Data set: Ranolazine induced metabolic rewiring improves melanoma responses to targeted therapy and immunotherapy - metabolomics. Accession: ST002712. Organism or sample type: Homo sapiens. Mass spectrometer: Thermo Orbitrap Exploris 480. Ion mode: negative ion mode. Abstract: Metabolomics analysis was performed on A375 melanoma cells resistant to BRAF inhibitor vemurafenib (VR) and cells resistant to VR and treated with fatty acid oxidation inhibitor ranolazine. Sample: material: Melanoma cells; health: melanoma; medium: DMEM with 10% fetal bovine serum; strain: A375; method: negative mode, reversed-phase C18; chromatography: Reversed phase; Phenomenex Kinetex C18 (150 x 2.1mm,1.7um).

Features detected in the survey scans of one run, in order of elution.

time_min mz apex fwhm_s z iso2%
2.92 160.937 5.0e4 2 - -
2.92 597.510 2.6e5 2 1 -
2.92 259.082 5.0e4 2 - -
2.92 299.150 6.6e4 7 - -
2.92 99.009 6.4e4 8 - -
2.93 267.233 6.6e5 2 - -
2.93 427.200 2.7e5 2 - -
2.93 365.231 2.1e5 4 - -
2.93 457.226 1.7e5 3 - -
2.93 71.014 1.7e5 9 - -
2.93 293.179 1.4e5 3 - -
2.93 399.252 1.3e5 3 - -
2.93 99.926 1.3e5 6 - -
2.93 430.215 1.2e5 2 - -
2.93 513.355 1.1e5 2 - -
2.93 461.203 1.0e5 2 - -
2.93 137.987 1.0e5 2 - -
2.93 137.892 9.5e4 1 - -
2.93 707.487 8.6e4 3 - -
2.93 597.368 8.5e4 2 - -
2.93 897.586 7.4e4 3 - -
2.93 616.357 7.3e4 4 - -
2.93 797.534 7.0e4 4 - -
2.93 160.937 6.9e4 3 - -
2.93 739.512 6.8e4 3 - -
2.93 849.668 6.2e4 9 - -
2.93 408.269 5.7e4 3 - -
2.93 441.263 4.5e5 6 1 38
2.93 759.519 4.5e5 4 - -
2.93 589.336 4.2e5 2 1 -
2.93 127.001 3.7e5 12 - -
2.93 194.049 3.7e5 9 - -
2.93 679.546 3.0e5 2 - -
2.93 397.254 2.8e5 2 - -
2.93 653.459 2.7e5 8 1 -
2.93 199.007 2.4e5 3 - -
2.93 444.245 2.0e5 4 - -
2.93 75.009 1.4e5 19 - -
2.93 132.900 1.4e5 2 - -
2.93 403.325 1.1e5 13 - -
2.93 128.035 1.1e5 2 - -
2.93 114.020 1.0e5 10 - -
2.93 119.035 8.8e4 2 - -
2.93 215.051 8.7e4 4 - -
2.93 814.560 8.3e4 4 1 -
2.93 266.151 7.6e4 4 - -
2.93 74.025 7.3e4 5 - -
2.93 85.030 7.2e4 6 - -
2.93 240.077 7.1e4 6 - -
2.93 256.997 7.0e4 8 - -
2.93 133.992 6.8e4 9 - -
2.93 425.364 6.8e4 2 - -
2.93 681.481 6.7e4 2 - -
2.93 257.140 6.0e4 7 - -
2.93 786.508 5.9e4 2 - -
2.93 755.526 5.8e4 2 - -
2.93 199.098 5.7e4 3 - -
2.93 832.513 5.2e4 4 - -
2.93 85.171 5.0e4 2 - -
2.94 393.259 5.2e5 4 - -
2.94 470.261 4.2e5 6 1 -
2.94 98.619 3.3e5 4 - -
2.94 449.295 2.9e5 1 1 -
2.94 569.329 2.4e5 8 - -
2.94 65.015 2.2e5 11 - -
2.94 166.994 2.1e5 1 - -
2.94 419.152 2.1e5 6 - -
2.94 381.338 1.6e5 2 - -
2.94 822.650 1.5e5 2 1 -
2.94 98.731 1.5e5 2 - -
2.94 597.528 1.3e5 2 - -
2.94 812.545 1.3e5 5 - -
2.94 285.083 1.3e5 4 - -
2.94 446.242 1.2e5 6 - -
2.94 403.289 1.2e5 13 - -
2.94 313.165 1.2e5 1 - -
2.94 171.139 1.2e5 3 - -
2.94 298.156 1.2e5 5 - -
2.94 571.326 1.1e5 2 - -
2.94 381.260 1.1e5 2 - -
2.94 135.971 1.1e5 11 - -
2.94 585.360 9.6e4 8 - -
2.94 97.328 9.4e4 4 - -
2.94 248.080 9.2e4 5 - -
2.94 478.294 9.1e4 3 - -
2.94 239.060 9.1e4 6 - -
2.94 343.268 8.9e4 4 - -
2.94 137.941 8.7e4 3 - -
2.94 327.180 8.4e4 4 - -
2.94 259.119 8.4e4 6 - -
2.94 480.273 8.0e4 3 - -
2.94 774.526 7.5e4 3 - -
2.94 111.000 7.3e4 7 - -
2.94 257.103 7.1e4 7 - -
2.94 808.512 7.0e4 4 - -
2.94 100.004 6.9e4 4 - -
2.94 78.986 6.3e4 11 - -
2.94 309.174 6.1e4 11 - -
2.94 737.497 5.9e4 2 - -
2.94 279.127 5.3e4 2 - -
2.94 276.054 5.2e4 1 - -
2.94 259.013 4.9e4 5 - -
2.94 402.294 1.0e5 4 - -
2.94 118.918 9.4e4 4 - -
2.94 129.092 5.8e4 2 - -
2.94 229.145 4.9e4 6 - -
2.95 525.201 6.2e4 5 - -
2.95 377.290 1.3e5 13 - -
2.96 329.288 1.5e5 10 - -
2.96 641.591 7.2e4 4 - -
2.96 535.413 1.5e5 5 - -
2.96 131.035 9.2e4 9 - -
2.97 429.213 4.4e5 1 - -
2.97 311.296 4.3e5 3 1 -
2.97 401.291 3.9e5 4 - -
2.97 180.034 3.5e5 5 - -
2.97 394.262 1.5e5 3 - -
2.97 641.573 1.3e5 5 - -
2.97 705.572 1.3e5 2 - -
2.97 392.284 1.2e5 18 - -
2.97 425.185 9.3e4 6 - -
2.97 73.030 9.2e4 6 - -
2.97 231.087 8.4e4 5 - -
2.97 515.282 8.3e4 6 - -
2.97 194.906 7.8e4 7 - -
2.97 656.459 7.0e4 4 - -
2.97 91.312 6.3e4 2 - -
2.97 217.072 5.0e4 2 - -
2.97 596.348 1.7e5 5 - -
2.97 154.966 1.4e5 9 - -
2.97 392.317 9.0e4 4 - -
2.97 379.262 7.7e4 2 - -
2.97 279.127 6.1e4 5 - -
2.97 451.292 5.5e4 7 - -
2.97 509.349 4.9e4 2 - -
2.99 331.264 4.5e5 2 1 -
2.99 116.925 1.2e5 2 - -
2.99 642.576 7.0e4 5 - -
2.99 102.957 5.5e4 10 - -
2.99 227.093 4.9e4 2 - -
3.00 391.315 7.4e5 21 - -
3.00 430.198 6.5e5 2 - -
3.00 677.550 6.1e5 9 - -
3.00 227.401 4.3e5 2 - -
3.00 429.213 2.5e5 2 - -
3.00 427.200 1.6e5 1 - -
3.00 216.854 1.5e5 16 - -
3.00 117.019 9.6e4 7 - -
3.00 315.145 9.5e4 2 - -
3.00 698.513 9.5e4 2 - -
3.00 669.299 8.7e4 2 - -
3.00 433.333 8.6e4 1 - -
3.00 731.437 8.6e4 6 - -
3.00 786.673 8.5e4 3 - -
3.00 91.312 8.2e4 2 - -
3.00 755.527 8.1e4 3 - -
3.00 431.193 8.0e4 1 - -
3.00 823.645 7.6e4 6 - -
3.00 373.279 7.5e4 3 - -
3.00 140.986 7.0e4 8 - -
3.00 424.274 6.9e4 6 - -
3.00 671.466 6.4e4 2 - -
3.00 712.492 6.1e4 6 - -
3.00 93.001 6.1e4 7 - -
3.00 242.221 4.9e4 3 - -
3.00 849.550 1.4e5 3 1 -
3.00 243.124 5.8e4 4 - -
3.00 365.227 5.6e4 5 - -
3.00 449.258 5.3e4 2 - -
3.00 299.259 4.8e4 4 - -
3.01 389.278 1.9e5 1 - -
3.01 655.457 1.2e5 4 - -
3.01 875.565 1.1e5 2 - -
3.01 506.289 8.6e4 4 - -
3.01 97.328 7.2e4 4 - -
3.01 271.228 6.8e4 8 - -
3.01 703.599 6.0e4 5 - -
3.01 512.290 6.0e4 4 - -
3.01 213.077 5.9e4 5 - -
3.01 201.958 5.6e4 3 - -
3.01 112.986 6.0e5 1 - -
3.01 116.035 6.2e4 5 - -
3.01 200.986 5.4e4 12 - -
3.01 287.114 5.1e4 8 - -
3.02 128.010 5.5e5 17 - -
3.02 227.398 2.8e5 2 - -
3.02 341.270 1.9e5 2 1 -
3.02 142.020 1.0e5 11 - -
3.02 255.088 5.7e4 3 - -
3.02 229.108 5.6e4 7 - -
3.04 536.406 4.8e4 9 - -
3.04 686.391 2.6e5 4 - -
3.04 365.232 6.7e4 1 - -
3.05 157.052 7.2e5 1 - -
3.05 171.067 6.3e5 2 - -
3.05 159.067 4.8e5 1 - -
3.05 145.052 2.2e5 2 - -
3.05 185.083 1.6e5 2 - -
3.05 143.991 1.4e5 22 - -
3.05 173.083 1.4e5 1 - -
3.05 155.002 3.3e5 23 - -
3.05 669.401 1.7e5 3 1 -
3.05 741.331 1.1e5 4 - -
3.06 683.417 6.5e5 4 1 14
3.06 659.372 3.9e5 4 1 37
3.06 367.253 9.6e4 1 - -
3.06 97.328 6.5e4 2 - -
3.06 125.900 5.7e4 3 - -
3.06 618.485 5.1e4 3 - -
3.06 687.395 1.2e5 4 - -
3.06 357.280 8.3e4 2 - -
3.06 143.108 6.6e4 4 - -
3.07 443.211 6.9e4 2 - -
3.07 467.314 1.2e5 2 - -
3.07 491.359 7.8e4 3 - -
3.07 742.334 6.2e4 6 - -
3.08 135.895 4.0e5 8 - -
3.08 161.914 2.5e5 16 - -
3.08 132.868 1.4e5 16 - -
3.08 137.892 1.1e5 14 - -
3.08 468.282 1.1e5 11 1 -
3.08 538.377 7.9e4 6 - -
3.08 871.571 7.0e4 3 - -
3.08 160.937 6.3e4 8 - -
3.08 136.893 5.7e4 4 - -
3.08 222.125 5.2e4 16 - -
3.08 486.273 5.1e4 10 - -
3.08 763.511 5.0e4 7 - -
3.08 599.526 4.9e5 2 1 -
3.08 227.399 2.9e5 3 - -
3.08 446.170 1.0e5 8 - -
3.09 729.626 6.9e5 2 1 11
3.09 533.455 5.3e5 2 1 -
3.09 537.384 4.3e5 20 1 -
3.09 614.358 4.1e5 18 1 -
3.09 65.059 3.7e5 2 - -
3.09 323.220 2.7e5 3 - -
3.09 313.192 2.3e5 3 1 39
3.09 561.438 2.2e5 3 1 -
3.09 613.559 1.4e5 4 1 -
3.09 393.295 1.4e5 8 - -
3.09 65.170 1.2e5 2 - -
3.09 65.057 1.1e5 2 - -
3.09 848.666 1.0e5 2 - -
3.09 421.148 9.8e4 6 - -
3.09 146.966 9.2e4 16 - -
3.09 661.526 7.1e4 2 - -
3.09 487.268 7.0e4 9 - -
3.09 597.350 6.3e4 9 - -
3.09 897.813 6.1e4 3 1 -
3.09 179.056 5.9e4 3 - -
3.09 159.942 5.8e4 9 - -
3.09 131.990 5.3e4 15 - -
3.09 277.184 5.3e4 3 - -
3.09 143.035 4.9e4 5 - -
3.09 68.171 4.9e4 1 - -
3.09 227.093 4.8e4 5 - -
3.09 275.054 4.7e5 16 1 42
3.09 180.034 2.5e5 9 - -
3.09 301.239 2.5e5 2 1 -
3.09 495.318 2.2e5 3 1 -
3.09 340.210 1.7e5 2 - -
3.09 291.210 1.3e5 2 - -
3.09 879.636 1.3e5 2 1 -
3.09 342.178 6.3e4 2 - -
3.09 248.582 4.9e4 2 - -
3.10 417.340 7.2e5 6 1 -
3.10 807.603 9.8e4 2 1 -
3.10 789.592 6.4e4 3 1 -
3.10 673.482 6.2e4 6 - -
3.10 574.478 5.7e4 8 - -
3.10 639.415 5.3e4 3 - -
3.10 317.250 5.0e4 2 - -
3.10 324.224 5.2e4 2 - -
3.11 395.292 6.5e4 3 - -
3.11 419.239 5.2e4 4 - -
3.11 175.080 5.1e4 8 - -
3.11 739.512 4.9e4 5 - -
3.11 194.906 4.9e4 2 - -
3.12 94.925 7.0e4 8 - -
3.12 119.947 1.0e5 14 - -
3.12 92.928 8.4e4 12 - -
3.13 84.009 1.0e5 10 - -
3.13 97.328 8.5e4 3 - -
3.13 317.225 7.5e4 2 - -
3.13 451.291 5.8e4 3 - -
3.13 656.459 5.1e4 4 - -
3.13 114.934 7.0e5 1 - -
3.13 611.544 6.6e5 2 1 -
3.13 363.252 2.2e5 2 - -
3.13 377.237 1.8e5 2 1 -
3.13 639.557 1.3e5 5 - -
3.13 611.526 1.1e5 2 1 -
3.13 201.958 4.8e4 11 - -
3.14 755.641 1.0e5 2 - -
3.14 611.330 4.8e4 5 - -
3.15 596.526 6.8e4 7 - -
3.15 339.207 5.2e4 1 - -
3.15 551.363 4.8e4 10 - -
3.15 114.934 7.3e5 1 - -
3.15 221.121 4.2e5 22 - -
3.16 704.569 2.7e5 21 - -
3.16 485.271 2.0e5 7 - -
3.16 572.482 1.4e5 8 - -
3.16 680.478 1.4e5 11 - -
3.16 896.587 8.3e4 3 1 43
3.16 196.028 7.1e4 3 - -
3.16 921.635 6.3e4 4 - -
3.16 597.367 5.0e4 3 - -
3.16 255.088 4.9e4 3 - -
3.16 535.413 9.9e4 10 - -
3.17 97.328 4.9e4 1 - -
3.17 134.897 5.3e4 3 - -
3.18 112.986 6.3e5 3 - -
3.18 366.222 6.9e4 8 - -
3.18 640.561 6.2e4 3 - -
3.18 613.541 5.3e5 4 - -
3.18 417.304 1.1e5 4 - -
3.19 405.312 1.2e5 2 - -
3.19 134.865 7.4e4 11 - -
3.19 104.331 6.5e4 2 - -
3.19 306.201 5.4e4 10 - -
3.19 573.485 5.3e4 9 - -
3.19 182.989 5.0e4 2 - -
3.19 539.326 4.9e4 3 - -
3.19 118.927 4.2e5 3 - -
3.19 227.401 2.2e5 4 - -
3.19 920.632 9.6e4 5 - -
3.19 392.317 6.2e4 8 - -
3.19 97.328 5.8e4 2 - -
3.19 429.213 3.8e5 1 1 -
3.19 429.195 1.3e5 2 - -
3.19 829.521 6.3e4 6 - -
3.19 240.081 5.3e4 5 - -
3.19 824.647 5.2e4 3 - -
3.19 266.151 4.9e4 12 - -
3.20 307.264 1.5e5 3 1 -
3.20 417.205 8.2e4 2 - -
3.21 125.900 5.7e4 8 - -
3.21 160.911 6.6e4 8 - -
3.21 276.054 5.6e4 6 - -
3.22 83.058 2.4e5 2 - -
3.22 536.406 6.0e4 1 - -
3.22 97.328 5.1e4 1 - -
3.22 429.213 2.6e5 1 - -
3.23 341.174 5.9e5 12 - -
3.23 365.219 5.3e5 11 - -
3.23 343.171 1.9e5 14 1 -
3.23 118.970 9.2e4 11 - -
3.23 367.270 5.7e4 4 - -
3.24 106.041 5.0e5 1 - -
3.24 159.067 2.3e5 1 - -
3.24 145.051 1.3e5 1 - -
3.24 169.052 1.2e5 2 - -
3.25 112.986 6.5e5 1 - -
3.25 132.900 1.5e5 15 - -
3.25 153.869 5.1e4 2 - -
3.25 78.986 5.0e4 11 - -
3.25 269.249 5.4e5 2 - -
3.25 118.927 5.1e5 6 - -
3.25 599.544 7.5e4 2 - -
3.26 180.034 1.9e5 2 - -
3.26 112.986 5.6e5 8 - -
3.26 351.203 9.0e4 8 - -
3.26 847.443 8.0e4 2 1 -
3.26 656.459 6.1e4 5 - -
3.27 157.051 1.7e5 1 - -
3.29 83.169 3.1e5 1 - -
3.29 396.286 2.1e5 4 - -
3.29 751.548 1.5e5 4 - -
3.29 196.029 9.5e4 6 - -
3.29 100.827 5.3e4 2 - -
3.29 227.399 7.0e5 2 - -
3.29 717.527 3.5e5 1 - -
3.29 203.082 3.3e5 1 - -
3.29 180.034 3.3e5 9 - -
3.29 750.527 3.2e5 1 - -
3.29 418.344 2.3e5 4 - -
3.29 433.333 2.1e5 2 - -
3.29 418.340 1.8e5 2 - -
3.29 421.300 1.5e5 3 - -
3.29 618.485 1.4e5 3 - -
3.29 474.388 1.3e5 2 - -
3.29 639.557 1.2e5 2 - -
3.29 98.819 1.2e5 2 - -
3.29 478.294 1.0e5 4 - -
3.29 168.034 9.8e4 6 - -
3.29 406.315 9.5e4 4 - -
3.29 333.280 8.7e4 3 - -
3.29 86.060 6.2e4 4 - -
3.29 421.333 5.5e4 2 - -
3.30 615.547 9.2e4 2 - -
3.30 126.965 8.1e4 6 - -
3.31 874.652 1.4e5 3 - -
3.31 736.529 1.4e5 3 - -
3.31 98.319 9.0e4 4 - -
3.31 721.502 7.0e5 1 - -
3.31 641.573 6.8e5 1 1 -
3.31 455.232 6.4e5 2 1 -
3.31 533.352 5.2e5 1 1 -
